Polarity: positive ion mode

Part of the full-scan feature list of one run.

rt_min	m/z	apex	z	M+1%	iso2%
18.88	111.970	1.0e1	-	-	-
18.88	246.894	9.9e0	-	-	-
18.90	130.973	4.3e1	-	-	-
18.90	111.978	8.1e0	-	-	-
18.91	186.965	2.4e1	-	-	-
18.92	119.049	3.0e0	-	-	-
18.92	145.940	4.4e1	-	-	-
18.92	126.948	4.1e0	-	-	-
18.92	147.073	4.1e0	-	-	-
18.93	117.939	3.7e1	-	-	-
18.94	101.966	7.1e0	-	-	-
18.95	111.035	8.9e0	-	-	-
18.97	263.872	1.8e1	-	-	-
18.97	108.957	3.0e0	-	-	-
18.97	477.776	3.0e0	-	-	-
18.98	130.970	3.0e1	-	-	-
18.98	102.099	6.1e0	-	-	-
18.98	235.868	1.1e1	-	-	-
18.99	131.932	6.1e0	-	-	-
19.01	145.930	2.7e1	-	-	-
19.03	135.951	3.5e1	-	-	-
19.03	144.953	5.1e0	-	-	-
19.04	117.938	4.0e1	-	-	-
19.04	163.951	1.3e1	-	-	-
19.04	111.027	9.9e0	-	-	-
19.06	130.974	3.1e1	-	-	-
19.06	338.849	5.1e0	-	-	-
19.07	139.971	1.3e1	-	-	-
19.07	126.943	3.0e0	-	-	-
19.09	118.942	4.0e1	-	-	-
19.09	258.898	2.3e1	-	-	-
19.09	115.962	8.1e0	-	-	-
19.09	114.076	6.6e0	-	-	-
19.10	103.958	4.1e0	-	-	-
19.11	108.965	4.1e0	-	-	-
19.12	128.956	3.6e1	-	-	-
19.12	107.951	1.9e1	-	-	-
19.12	125.965	3.0e0	-	-	-
19.13	154.966	1.1e1	-	-	-
19.13	163.097	7.1e0	-	-	-
